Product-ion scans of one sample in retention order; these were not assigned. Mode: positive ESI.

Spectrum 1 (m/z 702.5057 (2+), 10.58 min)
**major, above 50% of base peak** 184.0731
**moderate, 15-50%** 105.0697, 384.3247, 385.3279
**minor, below 15%** 86.0964, 117.0696, 122.0960, 124.9998, 131.0848, 145.1008, 355.2975, 356.3000, 368.3008, 386.3409, 387.3434, 401.3509, 402.3554, 666.6023

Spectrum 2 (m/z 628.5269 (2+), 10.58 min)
**major, above 50% of base peak** 67.0541, 69.0698, 81.0696, 83.0853, 95.0854, 109.1007
**moderate, 15-50%** 53.0745, 55.0544, 57.0700, 59.8834, 62.6578, 77.4198, 79.0543, 79.8801, 91.0543, 92.0573, 96.0887, 102.8368, 109.7574, 131.0852, 142.7376, 215.1745, 220.4997, 230.5741, 341.2971, 342.3007, 416.4691, 628.5239

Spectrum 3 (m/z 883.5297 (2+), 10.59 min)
**major, above 50% of base peak** 283.0181
**minor, below 15%** 65.7467, 72.7593, 95.0852, 109.1015, 121.1009, 138.9774, 140.6535, 174.6670, 194.4317, 224.8138, 228.2571, 271.8895, 352.3870, 453.8808, 601.5143, 626.2260, 697.5927, 782.5797

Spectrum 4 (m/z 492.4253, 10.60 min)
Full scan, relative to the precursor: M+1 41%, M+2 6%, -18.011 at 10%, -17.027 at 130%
**major, above 50% of base peak** 171.0137
**moderate, 15-50%** 153.0028, 155.0189, 239.1127, 391.3059, 475.3986
**minor, below 15%** 88.0786, 137.0083, 162.9020, 221.1028, 223.1172, 270.2430, 343.9582, 349.2088, 457.3885, 475.3339, 484.6938

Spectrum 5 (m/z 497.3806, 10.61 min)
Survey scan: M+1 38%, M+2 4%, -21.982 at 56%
**major, above 50% of base peak** 497.3807
**moderate, 15-50%** 460.0553
**minor, below 15%** 72.0389, 376.8347, 483.1198, 483.8888

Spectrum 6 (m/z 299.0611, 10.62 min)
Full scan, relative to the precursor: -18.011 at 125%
**major, above 50% of base peak** 285.0272
**moderate, 15-50%** 283.0478, 299.0616
**minor, below 15%** 73.0468, 91.0571, 144.1735, 182.0660, 227.0413, 268.9958

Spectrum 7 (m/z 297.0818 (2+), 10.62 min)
**major, above 50% of base peak** 299.0609
**moderate, 15-50%** 283.0296
**minor, below 15%** 73.0467, 91.0572, 225.0424, 266.9980, 281.0503

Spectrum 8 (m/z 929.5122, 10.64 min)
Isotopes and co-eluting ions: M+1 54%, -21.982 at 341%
**major, above 50% of base peak** 286.9895
**minor, below 15%** 88.1189, 91.9915, 268.9800, 275.3152, 304.9988, 463.2173, 485.2005, 542.8246, 737.1270, 929.5075

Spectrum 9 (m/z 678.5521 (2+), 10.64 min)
**major, above 50% of base peak** 184.0731
**moderate, 15-50%** 185.0767
**minor, below 15%** 86.0961, 124.9997, 186.0776

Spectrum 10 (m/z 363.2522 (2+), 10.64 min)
**major, above 50% of base peak** 57.0700, 149.0231
**minor, below 15%** 99.1165, 104.9922, 167.0331

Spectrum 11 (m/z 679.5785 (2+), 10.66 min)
**major, above 50% of base peak** 184.0731, 679.5734
**moderate, 15-50%** 185.0762, 186.0768
**minor, below 15%** 51.7216, 53.9815, 54.0386, 60.2786, 71.1423, 81.2432, 86.0962, 89.1356, 91.9912, 110.0788, 123.3590, 125.0001, 169.6931, 174.7446, 396.8642

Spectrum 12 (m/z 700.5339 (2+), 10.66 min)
**major, above 50% of base peak** 184.0732, 517.4717
**moderate, 15-50%** 86.0962, 146.9815, 641.4613
**minor, below 15%** 50.6355, 53.8289, 63.7578, 83.9443, 87.1000, 93.8030, 102.9398, 126.1787, 127.4555, 135.9635, 138.2284, 173.7212, 179.3284, 215.3989, 220.4014, 227.5981, 430.1526, 464.0034, 516.4633

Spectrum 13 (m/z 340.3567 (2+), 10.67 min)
**major, above 50% of base peak** 340.3563
**minor, below 15%** 55.0542, 57.0699, 69.0698, 71.0853, 74.0599, 81.0694, 82.0917, 83.0854, 88.0754, 91.9918, 97.1012, 102.0911, 109.1007, 116.1070, 121.1006, 134.3105, 144.8069, 251.5394, 278.8494

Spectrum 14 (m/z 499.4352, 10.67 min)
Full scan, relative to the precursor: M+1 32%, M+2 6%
**major, above 50% of base peak** 171.0136
**moderate, 15-50%** 153.0029, 155.0186
**minor, below 15%** 137.0082, 221.1022, 223.1179, 239.1125, 391.3040, 475.3997

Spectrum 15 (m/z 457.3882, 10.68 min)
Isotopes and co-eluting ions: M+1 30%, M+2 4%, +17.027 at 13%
**major, above 50% of base peak** 171.0135
**moderate, 15-50%** 153.0030, 155.0187
**minor, below 15%** 137.0082, 223.1176, 239.1130, 391.3041

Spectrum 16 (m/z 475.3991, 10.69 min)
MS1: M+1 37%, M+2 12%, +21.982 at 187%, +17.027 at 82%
**major, above 50% of base peak** 171.0135
**moderate, 15-50%** 153.0024
**minor, below 15%** 57.0061, 57.0698, 123.0411, 125.8991, 155.0191, 157.8959, 298.9946, 372.2396, 391.3053

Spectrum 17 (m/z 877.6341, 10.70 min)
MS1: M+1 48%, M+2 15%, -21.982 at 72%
**major, above 50% of base peak** 877.6334
**moderate, 15-50%** 715.5742
**minor, below 15%** 89.0110, 173.9212, 347.0954, 365.1043, 484.5038, 485.4531, 533.0956

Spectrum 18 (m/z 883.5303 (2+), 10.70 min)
**major, above 50% of base peak** 283.0183
**minor, below 15%** 66.1301, 71.0856, 81.0699, 88.8225, 90.2556, 95.0853, 95.1066, 140.7769, 146.8616, 173.3206, 191.9282, 197.0804, 265.0073, 271.7838, 277.3058, 283.0489, 303.5675, 417.8182, 601.5195, 601.6465, 623.4997

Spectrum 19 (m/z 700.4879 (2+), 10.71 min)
**major, above 50% of base peak** 146.9815
**moderate, 15-50%** 86.0962, 495.4399, 517.4165
**minor, below 15%** 57.0700, 69.0698, 71.0854, 81.0698, 83.0854, 85.1011, 95.0855, 97.1010, 109.1011, 123.1162, 184.0736, 211.2048, 413.2026, 641.4094, 700.4831

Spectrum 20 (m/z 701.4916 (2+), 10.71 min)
**major, above 50% of base peak** 146.9814, 384.3251
**moderate, 15-50%** 86.0963, 105.0697, 131.0853, 355.2981, 401.3517, 518.4210
**minor, below 15%** 57.0700, 69.0696, 71.0854, 81.0697, 83.0854, 95.0853, 109.1008, 117.0697, 143.0854, 145.1011, 147.9848, 184.0729, 187.1480, 211.2054, 367.2984, 495.4375, 496.4426, 517.4208, 642.4137, 665.5902

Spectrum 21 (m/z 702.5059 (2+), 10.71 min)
**major, above 50% of base peak** 184.0730
**moderate, 15-50%** 385.3282
**minor, below 15%** 86.0962, 105.0695, 117.0695, 124.9993, 131.0854, 146.9817, 356.3014, 384.3253, 401.3509, 402.3535, 497.4456, 519.4276, 666.5974

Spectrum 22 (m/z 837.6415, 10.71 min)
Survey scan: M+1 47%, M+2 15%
**major, above 50% of base peak** 271.3116
**minor, below 15%** 85.0282, 95.0852, 97.0280, 242.2471, 259.3117, 289.3221, 495.5236, 497.5413, 513.5329

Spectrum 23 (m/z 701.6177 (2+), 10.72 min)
**major, above 50% of base peak** 146.9815, 384.3250
**moderate, 15-50%** 86.0963, 105.0697, 131.0852, 355.2989, 401.3515, 496.4431, 518.4236
**minor, below 15%** 57.0700, 71.0854, 81.0697, 83.0853, 85.1010, 87.0997, 95.0855, 109.1011, 117.0697, 123.1165, 145.1010, 147.9852, 184.0729, 367.2990, 413.2014, 414.2084, 517.4215, 642.4140, 665.5932

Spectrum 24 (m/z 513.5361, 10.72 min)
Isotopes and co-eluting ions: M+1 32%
**major, above 50% of base peak** 271.3116
**minor, below 15%** 82.0649, 259.3120, 289.3223

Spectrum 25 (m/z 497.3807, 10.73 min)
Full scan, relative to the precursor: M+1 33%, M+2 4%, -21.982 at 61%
**major, above 50% of base peak** 497.3826
**moderate, 15-50%** 179.0821, 203.9474
**minor, below 15%** 216.1480

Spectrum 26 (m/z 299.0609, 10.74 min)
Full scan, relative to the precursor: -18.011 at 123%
**major, above 50% of base peak** 283.0484, 285.0271, 299.0614
**moderate, 15-50%** 268.9956
**minor, below 15%** 73.0469, 91.0571, 94.0900, 110.9525, 131.0462, 214.9460, 227.0385, 229.8978, 267.0171

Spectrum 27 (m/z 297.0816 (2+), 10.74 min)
**major, above 50% of base peak** 299.0608
**moderate, 15-50%** 283.0296
**minor, below 15%** 73.0467, 91.0572, 225.0424, 266.9986, 281.0500

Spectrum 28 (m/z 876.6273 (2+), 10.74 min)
**major, above 50% of base peak** 876.6276
**moderate, 15-50%** 714.5693
**minor, below 15%** 66.2231, 70.8626, 73.2830, 74.1605, 83.2435, 109.6349, 139.8638, 214.8515, 237.5733, 327.2731, 347.0915, 365.1051, 527.4827, 547.2524

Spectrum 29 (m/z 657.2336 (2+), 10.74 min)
**major, above 50% of base peak** 105.0697, 167.0334, 186.0755, 274.0914, 358.3093
**moderate, 15-50%** 60.0445, 121.0282, 126.0547, 138.0549, 144.0653, 179.0339, 197.0444, 204.0865, 256.0815, 292.1021, 384.3249, 401.3515
**minor, below 15%** 96.0438, 131.0856, 151.0390, 166.0495, 168.0652, 172.0598, 196.0601, 215.0551, 232.0811, 355.2976, 375.3343

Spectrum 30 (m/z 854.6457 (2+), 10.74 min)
**major, above 50% of base peak** 270.3055
**minor, below 15%** 242.2477, 258.3049, 271.3118, 288.3160, 494.5199, 512.5287, 577.5200

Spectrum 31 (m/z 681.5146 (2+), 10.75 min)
**major, above 50% of base peak** 184.0730
**moderate, 15-50%** 100.1119, 185.0765, 186.0776, 381.3830, 645.6280
**minor, below 15%** 60.0808, 86.0961, 87.0993, 117.1384, 124.9998, 364.3550

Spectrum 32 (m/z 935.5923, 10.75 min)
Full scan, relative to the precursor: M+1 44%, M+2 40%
**major, above 50% of base peak** 877.6321
**minor, below 15%** 103.1220, 260.0285, 403.4941, 438.5346, 459.9613, 715.5811

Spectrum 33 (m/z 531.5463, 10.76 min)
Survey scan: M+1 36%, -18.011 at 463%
**major, above 50% of base peak** 271.3118
**minor, below 15%** 171.0137, 259.3116, 289.3221

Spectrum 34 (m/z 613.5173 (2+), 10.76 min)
**major, above 50% of base peak** 57.0700, 67.0541, 71.0855, 81.0697, 85.1012, 95.0855, 327.2883
**moderate, 15-50%** 69.0697, 79.0540, 83.0854, 91.0541, 93.0696, 97.1011, 105.0697, 109.1011, 119.0853, 123.1168, 131.0852, 239.2359, 340.0040
**minor, below 15%** 55.0543, 117.0695, 121.1009, 133.1010, 137.1324, 203.1795, 323.0829, 613.5169

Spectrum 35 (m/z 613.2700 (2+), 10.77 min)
**major, above 50% of base peak** 57.0700, 71.0855, 81.0697, 95.0854
**moderate, 15-50%** 67.0542, 69.0698, 79.0541, 83.0852, 85.1008, 91.0540, 93.0694, 97.1010, 109.1008, 123.1166, 239.2355, 327.2875, 340.0034
**minor, below 15%** 55.0543, 60.0556, 91.9980, 105.0701, 117.0692, 119.0855, 125.1332, 131.0857, 133.1008, 156.7711, 448.0526

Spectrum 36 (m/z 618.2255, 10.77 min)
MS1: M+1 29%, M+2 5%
**major, above 50% of base peak** 618.2272
**moderate, 15-50%** 76.0059, 165.2103, 170.9782, 214.7805, 218.1297, 325.2599, 445.7773, 508.9225

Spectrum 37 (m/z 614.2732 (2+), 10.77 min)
**major, above 50% of base peak** 57.0700, 67.0541, 71.0854, 81.0698, 85.1010, 95.0854
**moderate, 15-50%** 55.0543, 69.0698, 79.0541, 83.0854, 91.0539, 93.0702, 96.0888, 97.1013, 104.4583, 105.0696, 109.1008, 117.0702, 119.0855, 123.1166, 131.0854, 133.1009, 161.7466, 198.6157, 223.8354, 240.2389, 327.2886, 328.2903

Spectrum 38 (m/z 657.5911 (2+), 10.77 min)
**major, above 50% of base peak** 167.0334, 186.0755, 274.0915, 358.3094
**moderate, 15-50%** 60.0444, 105.0696, 121.0280, 126.0549, 138.0546, 144.0651, 179.0332, 197.0440, 204.0859, 292.1003, 384.3252
**minor, below 15%** 96.0441, 131.0851, 151.0388, 166.0496, 168.0649, 178.0495, 196.0612, 214.0705, 215.0541, 232.0818, 256.0807, 375.3344, 401.3495

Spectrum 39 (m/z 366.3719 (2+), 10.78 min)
**major, above 50% of base peak** 57.0700, 69.0698, 83.0853, 97.1010, 204.0555, 284.2945, 366.3722
**moderate, 15-50%** 55.0543, 71.0855, 81.0697, 85.1011, 95.0853, 97.0645, 100.0753, 107.0854, 109.1011, 111.0803, 111.1166, 114.0911, 121.1011, 123.1166, 135.1167, 149.1324, 185.0418, 186.0455, 203.0527, 331.3335, 349.3459

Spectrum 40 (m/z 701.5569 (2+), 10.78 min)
**major, above 50% of base peak** 184.0730
**moderate, 15-50%** 146.9815, 384.3249
**minor, below 15%** 86.0962, 105.0696, 117.0695, 124.9995, 131.0854, 355.2990, 401.3518, 496.4442, 518.4254

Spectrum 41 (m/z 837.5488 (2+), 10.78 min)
**major, above 50% of base peak** 271.3117
**minor, below 15%** 67.0541, 69.0697, 71.0855, 81.0697, 83.0853, 85.0282, 95.0854, 109.1009, 135.1165, 242.2475, 259.3118, 270.3060, 289.3220, 495.5246, 497.5412, 513.5352, 577.5181

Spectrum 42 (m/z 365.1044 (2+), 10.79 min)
**major, above 50% of base peak** 203.0521, 365.1042
**moderate, 15-50%** 185.0417

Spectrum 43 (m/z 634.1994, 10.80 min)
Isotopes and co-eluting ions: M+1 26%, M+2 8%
**major, above 50% of base peak** 52.3755, 53.7172, 80.4787, 104.1068, 134.0579, 175.2943, 184.0728, 210.3544, 264.3838, 330.4320

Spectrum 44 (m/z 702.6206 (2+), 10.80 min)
**major, above 50% of base peak** 184.0729
**minor, below 15%** 86.0962, 124.9995, 185.0765

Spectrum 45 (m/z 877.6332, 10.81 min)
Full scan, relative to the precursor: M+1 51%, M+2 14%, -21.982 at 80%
**major, above 50% of base peak** 877.6320
**minor, below 15%** 90.0728, 245.0618, 292.9927, 347.0941, 348.1787, 365.1053, 715.5829, 791.8139

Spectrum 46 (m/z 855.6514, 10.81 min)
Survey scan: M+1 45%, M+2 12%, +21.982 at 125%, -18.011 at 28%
**major, above 50% of base peak** 271.3116
**minor, below 15%** 242.2470, 259.3117, 270.3052, 289.3221, 495.5259, 513.5358

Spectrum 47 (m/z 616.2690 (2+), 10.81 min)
**major, above 50% of base peak** 57.0699, 67.0541, 69.0698, 71.0853, 81.0697, 83.0852, 85.1009, 95.0853, 109.1008, 395.2522, 570.6148
**moderate, 15-50%** 51.3614, 54.4740, 55.1965, 73.6220, 74.1261, 77.4721, 78.0132, 101.3778, 139.4085, 155.2001, 160.8420, 173.6652, 185.9551, 197.1193, 229.8345, 250.3523, 354.9503

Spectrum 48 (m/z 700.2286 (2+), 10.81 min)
**major, above 50% of base peak** 104.9921, 146.9814
**moderate, 15-50%** 86.0962, 495.4393, 517.4213
**minor, below 15%** 57.0701, 67.0541, 69.0698, 71.0729, 71.0854, 81.0697, 83.0852, 85.1009, 91.9984, 95.0853, 97.1010, 109.1012, 128.5071, 184.0725, 211.2048, 235.0614, 413.2050, 501.6769, 618.2207, 641.4116, 674.9559

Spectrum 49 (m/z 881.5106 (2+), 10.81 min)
**major, above 50% of base peak** 286.9895
**minor, below 15%** 68.5521, 69.2811, 82.1037, 89.8024, 97.7046, 161.4664, 174.1151, 176.1559, 197.0800, 239.6563, 249.6700, 264.9642, 268.9789, 280.3205, 280.4146, 881.5009

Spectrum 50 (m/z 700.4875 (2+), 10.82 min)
**major, above 50% of base peak** 104.9920, 146.9814
**moderate, 15-50%** 86.0962, 495.4404, 517.4222
**minor, below 15%** 57.0700, 67.0541, 69.0697, 71.0729, 71.0853, 81.0695, 83.0853, 85.1009, 91.9985, 95.0854, 97.1008, 109.1007, 123.1169, 171.0142, 184.0733, 211.2045, 413.2045, 618.2226, 641.4136, 700.4786

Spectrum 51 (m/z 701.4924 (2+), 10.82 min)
**major, above 50% of base peak** 184.0730
**minor, below 15%** 86.0962, 124.9995

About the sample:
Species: Homo sapiens
Mass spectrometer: Thermo Q Exactive Orbitrap
This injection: genotype: wild type; strain: A549; material: lung cancer cells; treatment: 13C3 serine tracer; method: reversed phase C18, positive mode; time: 24 hours
Project: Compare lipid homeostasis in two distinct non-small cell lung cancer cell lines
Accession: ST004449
